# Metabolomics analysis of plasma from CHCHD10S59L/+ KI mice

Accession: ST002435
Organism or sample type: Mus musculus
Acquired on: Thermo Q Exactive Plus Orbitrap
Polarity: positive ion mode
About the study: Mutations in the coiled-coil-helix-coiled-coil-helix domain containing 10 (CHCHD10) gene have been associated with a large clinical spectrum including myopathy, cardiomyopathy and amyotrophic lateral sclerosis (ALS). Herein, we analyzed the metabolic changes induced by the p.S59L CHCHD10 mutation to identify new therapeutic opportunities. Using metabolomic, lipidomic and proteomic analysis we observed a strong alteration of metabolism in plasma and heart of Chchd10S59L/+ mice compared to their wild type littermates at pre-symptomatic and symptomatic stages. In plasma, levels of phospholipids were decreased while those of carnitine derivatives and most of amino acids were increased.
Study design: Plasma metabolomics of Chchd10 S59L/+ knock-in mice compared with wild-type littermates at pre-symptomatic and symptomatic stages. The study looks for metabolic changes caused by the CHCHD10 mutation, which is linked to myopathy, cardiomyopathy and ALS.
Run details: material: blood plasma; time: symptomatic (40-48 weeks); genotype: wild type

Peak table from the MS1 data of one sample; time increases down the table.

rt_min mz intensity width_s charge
4.45 112.076 5.0e5 2 -
4.46 301.294 2.6e5 9 -
4.49 321.218 1.4e6 5 1
4.51 432.233 6.1e5 12 -
4.51 328.243 3.5e5 7 1
4.55 243.171 4.2e5 12 -
4.55 323.165 5.5e5 7 -
4.56 130.160 5.2e5 78 -
4.57 243.073 3.6e5 6 1
4.58 112.076 5.3e5 14 -
4.58 337.123 5.9e5 7 1
4.59 70.066 6.1e5 38 -
4.59 383.255 3.0e5 8 1
4.59 348.266 5.8e5 8 1
4.59 221.129 2.8e5 7 -
4.62 420.233 2.9e5 9 -
4.63 454.390 2.5e5 7 1
4.65 520.334 5.1e5 7 -
4.65 126.008 3.4e5 5 -
4.67 83.061 1.6e6 163 -
4.67 167.049 1.0e6 8 1
4.67 626.083 8.8e5 7 -
4.67 127.022 4.6e5 7 -
4.67 751.099 4.4e5 7 -
4.68 60.045 5.3e5 123 -
4.68 303.949 2.7e5 12 -
4.68 108.012 1.8e6 7 -
4.68 60.057 1.0e6 7 -
4.68 501.068 1.0e6 8 1
4.68 376.053 5.1e5 8 -
4.69 251.037 2.0e6 8 -
4.69 127.019 2.4e5 7 -
4.70 136.112 5.1e5 17 -
4.70 305.135 2.4e5 1 -
4.70 180.087 3.6e5 1 -
4.74 773.081 3.1e5 11 -
4.74 168.044 3.0e5 6 -
4.74 112.076 5.3e5 13 -
4.75 74.061 6.6e5 8 -
4.79 283.214 3.1e5 7 -
4.79 86.061 5.7e5 20 -
4.80 221.093 4.2e5 6 1
4.81 124.087 4.5e5 110 -
4.82 428.376 1.5e6 7 1
4.82 128.082 3.8e5 7 -
4.83 342.141 1.5e6 3 -
4.83 364.123 3.0e5 3 1
4.83 351.139 2.7e5 7 -
4.85 74.072 1.0e6 4 -
4.85 418.158 8.4e5 8 1
4.86 188.104 2.6e5 6 -
4.88 130.160 5.6e5 43 -
4.89 131.101 4.2e5 2 -
4.91 74.061 6.1e5 7 -
4.92 112.076 5.2e5 4 -
4.92 156.102 6.3e5 7 1
4.96 424.344 1.2e6 7 1
4.96 215.212 2.9e5 8 -
4.96 111.056 2.8e5 8 -
4.99 114.092 6.2e5 122 -
5.00 74.061 6.6e5 4 -
5.00 102.092 5.1e5 111 1
5.00 112.076 5.0e5 7 1
5.02 102.092 5.7e5 1 -
5.02 373.205 1.5e6 7 1
5.03 402.350 3.5e5 6 1
5.04 102.092 5.8e5 2 -
5.04 305.135 3.6e5 1 -
5.04 180.087 3.1e5 2 -
5.04 189.088 2.6e5 1 -
5.04 59.061 2.9e5 65 -
5.04 637.471 2.4e5 11 -
5.05 174.149 8.5e5 6 1
5.07 418.158 8.2e5 7 1
5.07 434.350 2.7e5 6 -
5.07 216.070 4.8e5 5 1
5.07 715.370 2.7e5 12 -
5.08 140.082 5.6e5 6 -
5.09 455.338 2.5e5 10 -
5.10 398.328 2.0e6 9 1
5.10 220.130 2.6e5 10 -
5.13 699.375 4.9e5 12 -
5.14 112.076 5.5e5 2 -
5.14 186.099 3.6e5 6 -
5.16 364.123 8.3e5 5 1
5.16 180.087 5.3e5 5 -
5.16 439.343 4.5e5 12 -
5.16 339.141 2.4e5 5 -
5.18 128.071 1.9e6 247 -
5.18 242.176 1.0e6 7 1
5.18 198.088 2.7e5 7 -
5.18 171.077 4.2e5 2 -
5.19 321.128 1.2e6 17 1
5.19 111.056 7.9e5 20 1
5.19 189.088 5.6e5 2 -
5.19 305.135 4.7e5 2 -
5.19 203.103 3.4e5 2 -
5.19 272.136 3.2e5 6 1
5.19 330.203 2.7e5 2 -
5.19 231.098 2.6e5 2 -
